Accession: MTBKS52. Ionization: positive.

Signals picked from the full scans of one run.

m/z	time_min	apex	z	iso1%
385.288	17.58	3.4e1	-	-
600.537	17.58	2.5e1	-	-
733.561	17.58	1.7e1	-	-
644.598	17.59	4.5e1	-	-
562.533	17.59	4.5e1	-	-
313.233	17.59	3.7e1	-	-
675.665	17.59	2.1e1	-	-
415.290	17.59	1.5e1	-	-
582.593	17.60	4.9e1	-	-
445.307	17.60	3.8e1	-	-
469.920	17.60	2.6e1	-	-
124.088	17.60	1.2e1	-	-
197.981	17.60	1.2e1	-	-
676.675	17.61	3.5e1	-	-
567.548	17.61	2.9e1	-	-
553.529	17.61	2.7e1	-	-
158.966	17.61	4.8e1	-	-
750.519	17.61	3.0e1	-	-
543.459	17.61	1.8e1	-	-
654.609	17.62	2.4e1	-	-
744.726	17.62	2.0e1	-	-
573.522	17.62	1.9e1	-	-
544.482	17.62	1.8e1	-	-
630.600	17.63	3.9e1	-	-
401.288	17.63	3.7e1	-	-
524.503	17.63	3.2e1	-	-
429.320	17.63	2.8e1	-	-
551.521	17.63	2.6e1	-	-
557.469	17.63	2.2e1	-	-
555.556	17.63	2.1e1	-	-
366.317	17.63	1.5e1	-	-
593.582	17.64	3.8e1	-	-
559.490	17.64	2.5e1	-	-
589.527	17.64	2.4e1	-	-
693.710	17.64	1.5e1	-	-
562.521	17.65	4.7e1	-	-
686.439	17.65	2.7e1	-	-
532.479	17.65	1.9e1	-	-
399.309	17.65	1.8e1	-	-
556.575	17.65	1.7e1	-	-
527.415	17.65	1.5e1	-	-
662.647	17.66	5.0e1	-	-
536.507	17.66	4.9e1	-	-
694.491	17.66	2.3e1	-	-
401.942	17.66	2.1e1	-	-
410.353	17.66	1.7e1	-	-
504.441	17.66	1.6e1	-	-
242.927	17.66	1.3e1	-	-
569.567	17.66	2.6e1	-	-
304.975	17.66	2.5e1	-	-
834.713	17.66	1.0e1	-	-
554.563	17.67	4.9e1	-	-
510.496	17.67	2.8e1	-	-
698.653	17.67	2.5e1	-	-
764.517	17.67	2.2e1	-	-
717.564	17.67	1.6e1	-	-
102.087	17.67	9.8e0	-	-
638.650	17.68	4.7e1	-	-
676.668	17.68	4.4e1	-	-
537.505	17.68	3.2e1	-	-
677.471	17.68	2.7e1	-	-
508.472	17.68	2.4e1	-	-
336.311	17.68	1.7e1	-	-
391.280	17.68	1.5e1	-	-
135.006	17.68	1.5e1	-	-
380.340	17.68	1.3e1	-	-
607.590	17.69	4.8e1	-	-
609.609	17.69	4.4e1	-	-
690.683	17.69	3.3e1	-	-
524.511	17.70	4.7e1	-	-
548.509	17.70	4.5e1	-	-
652.666	17.70	4.1e1	-	-
635.618	17.70	3.2e1	-	-
651.652	17.70	3.1e1	-	-
539.517	17.70	3.1e1	-	-
546.493	17.70	3.0e1	-	-
236.987	17.70	1.2e1	-	-
630.589	17.71	4.4e1	-	-
534.495	17.71	4.1e1	-	-
614.535	17.71	2.8e1	-	-
586.533	17.71	2.3e1	-	-
650.660	17.72	4.7e1	-	-
644.597	17.72	4.3e1	-	-
577.550	17.72	3.4e1	-	-
410.349	17.72	2.5e1	-	-
547.491	17.72	4.2e1	-	-
591.552	17.72	3.2e1	-	-
511.497	17.72	2.5e1	-	-
680.705	17.72	2.3e1	-	-
702.533	17.72	2.1e1	-	-
486.494	17.72	1.5e1	-	-
720.754	17.72	1.3e1	-	-
656.595	17.73	2.9e1	-	-
385.290	17.73	2.5e1	-	-
509.473	17.73	1.7e1	-	-
649.634	17.74	4.4e1	-	-
633.601	17.74	4.2e1	-	-
537.511	17.74	3.9e1	-	-
574.523	17.74	3.8e1	-	-
273.170	17.74	2.6e1	-	-
597.622	17.74	2.6e1	-	-
496.477	17.74	2.5e1	-	-
675.514	17.74	2.2e1	-	-
430.913	17.74	1.9e1	-	-
689.666	17.74	1.7e1	-	-
415.298	17.74	1.5e1	-	-
500.509	17.74	1.2e1	-	-
577.539	17.75	3.5e1	-	-
357.260	17.75	3.4e1	-	-
647.609	17.75	3.3e1	-	-
494.470	17.75	2.6e1	-	-
484.373	17.75	2.1e1	-	-
543.444	17.75	1.8e1	-	-
674.656	17.76	3.6e1	-	-
510.500	17.76	3.6e1	-	-
692.694	17.76	2.9e1	-	-
512.502	17.76	2.9e1	-	-
603.563	17.76	2.4e1	-	-
331.208	17.76	1.7e1	-	-
327.243	17.76	1.4e1	-	-
129.988	17.77	4.2e1	-	-
526.518	17.77	4.2e1	-	-
581.579	17.77	3.4e1	-	-
726.681	17.77	1.5e1	-	-
621.602	17.77	4.0e1	-	-
666.672	17.77	3.8e1	-	-
572.491	17.77	3.6e1	-	-
520.473	17.77	2.4e1	-	-
704.699	17.77	2.3e1	-	-
215.126	17.77	1.4e1	-	-
653.658	17.78	2.2e1	-	-
663.641	17.79	2.8e1	-	-
178.991	17.82	4.9e1	-	-
109.964	17.82	3.7e1	-	-
158.001	17.83	4.9e1	-	-
108.963	17.83	2.7e1	-	-
203.977	17.83	2.1e1	-	-
127.970	17.83	2.8e1	-	-
124.958	17.84	3.1e1	-	-
163.990	17.84	2.5e1	-	-
166.987	17.84	1.5e1	-	-
114.972	17.85	3.3e1	-	-
142.966	17.86	3.9e1	-	-
212.886	17.86	2.5e1	-	-
575.651	17.86	1.5e1	-	-
171.994	17.87	4.8e1	-	-
465.787	17.87	2.4e1	-	-
214.889	17.87	2.2e1	-	-
354.834	17.88	4.4e1	-	-
314.813	17.88	2.7e1	-	-
139.464	17.88	1.9e1	-	-
139.924	17.88	1.4e1	-	-
133.925	17.89	3.8e1	-	-
353.829	17.89	3.3e1	-	-
129.952	17.90	2.7e1	-	-
130.011	17.90	1.6e1	-	-
346.789	17.90	1.0e1	-	-
137.996	17.92	1.9e1	-	-
112.518	17.92	1.5e1	-	-
195.990	17.92	1.2e1	-	-
271.895	17.93	2.7e1	-	-
277.866	17.93	1.4e1	-	-
151.951	17.93	1.3e1	-	-
208.418	17.94	1.3e1	-	-
110.521	17.94	3.9e1	-	-
109.022	17.94	2.0e1	-	-
143.038	17.94	1.4e1	-	-
297.875	17.94	1.2e1	-	-
149.954	17.95	4.9e1	-	-
145.932	17.95	4.5e1	-	-
512.819	17.95	4.1e1	-	-
262.868	17.95	3.5e1	-	-
102.015	17.95	1.8e1	-	-
127.452	17.95	1.8e1	-	-
136.459	17.95	9.7e0	-	-
299.900	17.96	3.2e1	-	-
263.871	17.96	3.2e1	-	-
421.801	17.96	1.7e1	-	-
273.896	17.96	1.3e1	-	-
103.955	17.96	1.0e1	-	-
494.806	17.97	4.4e1	-	-
200.998	17.97	2.2e1	-	-
138.991	17.97	2.1e1	-	-
375.798	17.97	2.0e1	-	-
127.965	17.97	1.8e1	-	-
148.467	17.97	1.5e1	-	-
492.721	17.97	1.1e1	-	-
181.984	17.97	6.1e0	-	-
276.897	17.98	2.8e1	-	-
268.892	17.98	9.1e0	-	-
184.988	17.99	3.0e1	-	-
449.790	17.99	1.7e1	-	-
217.866	17.99	1.5e1	-	-
364.798	17.99	1.3e1	-	-
493.716	17.99	6.1e0	-	-
144.984	17.99	3.1e1	-	-
451.797	17.99	1.9e1	-	-
239.896	17.99	1.3e1	-	-
420.790	18.00	2.0e1	-	-
100.511	18.00	1.8e1	-	-
180.989	18.00	1.7e1	-	-
125.466	18.00	8.6e0	-	-
140.996	18.01	1.5e1	-	-
299.907	18.02	3.2e1	-	-
187.960	18.02	1.7e1	-	-
208.942	18.02	1.1e1	-	-
138.985	18.03	2.0e1	-	-
291.864	18.03	1.2e1	-	-
261.375	18.03	9.1e0	-	-
238.372	18.04	1.4e1	-	-
412.784	18.04	8.5e0	-	-
330.801	18.04	7.1e0	-	-
274.900	18.04	7.1e0	-	-
406.787	18.05	2.2e1	-	-
286.884	18.05	1.2e1	-	-
127.455	18.05	1.0e1	-	-
235.868	18.05	1.0e1	-	-
131.972	18.05	2.7e1	-	-
288.891	18.05	1.7e1	-	-
454.785	18.05	1.7e1	-	-
409.782	18.05	1.5e1	-	-
102.012	18.06	1.3e1	-	-
109.022	18.07	1.4e1	-	-
274.857	18.07	1.0e1	-	-
642.616	18.07	8.1e0	-	-
184.988	18.10	2.1e1	-	-
115.967	18.11	3.8e1	-	-
158.007	18.11	1.8e1	-	-
261.369	18.11	5.1e0	-	-
112.959	18.12	4.6e1	-	-
262.865	18.12	1.6e1	-	-
435.721	18.12	8.3e0	-	-
117.935	18.13	2.3e1	-	-
131.972	18.13	2.3e1	-	-
183.988	18.13	1.3e1	-	-
112.013	18.14	1.8e1	-	-
272.879	18.14	6.1e0	-	-
100.508	18.15	2.1e1	-	-
137.966	18.15	1.2e1	-	-
253.842	18.15	1.0e1	-	-
271.898	18.15	7.1e0	-	-
115.971	18.16	4.2e1	-	-
598.652	18.16	9.1e0	-	-
101.967	18.16	6.8e0	-	-
108.967	18.16	6.1e0	-	-
481.728	18.17	2.2e1	-	-
217.861	18.17	1.7e1	-	-
115.966	18.19	4.2e1	-	-
245.868	18.19	8.6e0	-	-
275.893	18.20	2.3e1	-	-
274.881	18.20	1.0e1	-	-
112.016	18.21	1.6e1	-	-
140.996	18.21	1.5e1	-	-
217.865	18.21	1.5e1	-	-
117.962	18.21	1.4e1	-	-
195.911	18.21	6.1e0	-	-
101.505	18.21	6.1e0	-	-
140.960	18.23	1.8e1	-	-
149.956	18.23	1.4e1	-	-
201.000	18.23	7.1e0	-	-
247.868	18.24	1.6e1	-	-
301.887	18.24	1.1e1	-	-
414.742	18.24	9.6e0	-	-
451.795	18.25	8.1e0	-	-
110.519	18.26	1.3e1	-	-
270.889	18.26	1.3e1	-	-
481.730	18.26	1.2e1	-	-
130.006	18.26	8.1e0	-	-
131.966	18.27	1.5e1	-	-
131.930	18.27	1.1e1	-	-
305.897	18.27	1.4e1	-	-
285.899	18.27	1.3e1	-	-
510.712	18.28	6.1e0	-	-
244.871	18.29	1.7e1	-	-
143.960	18.30	4.8e1	-	-
140.956	18.30	1.9e1	-	-
124.952	18.30	9.1e0	-	-
242.893	18.30	8.1e0	-	-
118.942	18.31	2.2e1	-	-
141.000	18.31	1.3e1	-	-
330.805	18.31	9.1e0	-	-
143.962	18.32	4.2e1	-	-
107.955	18.32	7.1e0	-	-
145.932	18.33	4.5e1	-	-
318.797	18.33	1.6e1	-	-
184.989	18.33	1.4e1	-	-
100.935	18.33	1.0e1	-	-
126.962	18.34	1.2e1	-	-
151.949	18.34	9.1e0	-	-
125.961	18.34	5.1e0	-	-
303.888	18.36	1.6e1	-	-
262.858	18.37	1.6e1	-	-
156.975	18.37	1.3e1	-	-
408.786	18.38	2.8e1	-	-
129.957	18.38	6.7e0	-	-
265.879	18.38	5.1e0	-	-
117.938	18.38	2.7e1	-	-
140.967	18.38	1.5e1	-	-
102.017	18.38	8.4e0	-	-
114.967	18.41	4.1e1	-	-
287.888	18.41	2.9e1	-	-
111.969	18.42	3.1e1	-	-
146.939	18.42	1.7e1	-	-
111.024	18.42	1.5e1	-	-
275.883	18.43	1.1e1	-	-
130.011	18.43	9.1e0	-	-
241.884	18.43	2.4e1	-	-
363.785	18.44	1.8e1	-	-
105.963	18.44	7.1e0	-	-
100.935	18.45	1.6e1	-	-
453.771	18.45	1.2e1	-	-
140.953	18.45	9.1e0	-	-
131.931	18.45	9.1e0	-	-
125.964	18.45	6.1e0	-	-
161.959	18.46	5.9e0	-	-
140.998	18.47	1.3e1	-	-
110.019	18.47	8.0e0	-	-
111.972	18.48	2.1e1	-	-
242.884	18.48	6.1e0	-	-
186.959	18.49	3.6e1	-	-
156.967	18.49	1.1e1	-	-
163.942	18.49	1.1e1	-	-
264.858	18.49	1.0e1	-	-
304.876	18.50	1.4e1	-	-
276.908	18.50	1.0e1	-	-
195.915	18.50	8.1e0	-	-
160.976	18.50	6.1e0	-	-
107.955	18.51	1.6e1	-	-
139.962	18.52	3.4e1	-	-
305.893	18.53	1.0e1	-	-
406.793	18.53	7.1e0	-	-
100.932	18.54	1.8e1	-	-
107.951	18.54	1.6e1	-	-
263.865	18.58	2.9e1	-	-
131.975	18.58	5.4e0	-	-
186.957	18.59	4.0e1	-	-
139.027	18.59	7.1e0	-	-
107.952	18.61	2.4e1	-	-
318.792	18.61	8.1e0	-	-
102.012	18.62	1.1e1	-	-
195.912	18.62	1.0e1	-	-
218.869	18.63	6.1e0	-	-
137.965	18.64	8.1e0	-	-
101.967	18.65	8.1e0	-	-
149.956	18.65	5.1e0	-	-
146.939	18.65	2.4e1	-	-
154.975	18.65	2.2e1	-	-
163.940	18.66	2.1e1	-	-
183.963	18.66	8.1e0	-	-
318.787	18.67	8.1e0	-	-
281.047	18.67	5.1e0	-	-
139.965	18.68	3.9e1	-	-
114.964	18.68	1.9e1	-	-
291.861	18.68	7.1e0	-	-
129.954	18.69	8.1e0	-	-
153.943	18.69	5.1e0	-	-
106.992	18.70	1.1e1	-	-
235.875	18.70	1.6e1	-	-
262.853	18.70	1.3e1	-	-
144.943	18.70	6.1e0	-	-
135.946	18.71	3.8e1	-	-
182.974	18.71	3.1e1	-	-
159.972	18.71	2.7e1	-	-
154.966	18.71	1.4e1	-	-
137.963	18.71	6.5e0	-	-
480.721	18.72	8.1e0	-	-
223.066	18.72	6.1e0	-	-
184.978	18.73	9.1e0	-	-
246.864	18.74	3.5e1	-	-
236.945	18.74	8.4e0	-	-
102.009	18.74	5.1e0	-	-
241.885	18.75	2.2e1	-	-
291.858	18.75	9.1e0	-	-
287.886	18.75	6.1e0	-	-
112.959	18.76	1.1e1	-	-
131.973	18.76	8.1e0	-	-
145.930	18.77	3.9e1	-	-
186.958	18.77	3.3e1	-	-
146.939	18.77	2.7e1	-	-
163.935	18.78	1.6e1	-	-
115.960	18.78	6.4e0	-	-
139.965	18.79	3.0e1	-	-
246.869	18.81	2.7e1	-	-
163.942	18.81	1.8e1	-	-
106.988	18.81	9.8e0	-	-
258.885	18.82	3.2e1	-	-
159.969	18.83	2.6e1	-	-
106.993	18.83	8.1e0	-	-
303.875	18.83	8.1e0	-	-
147.949	18.84	6.1e0	-	-
258.882	18.86	2.6e1	-	-
100.934	18.86	2.3e1	-	-
115.938	18.86	6.1e0	-	-
102.017	18.87	6.1e0	-	-
114.964	18.88	1.6e1	-	-
408.791	18.89	1.7e1	-	-
276.892	18.89	8.1e0	-	-
145.935	18.91	4.8e1	-	-
111.973	18.91	8.1e0	-	-
213.915	18.91	7.1e0	-	-
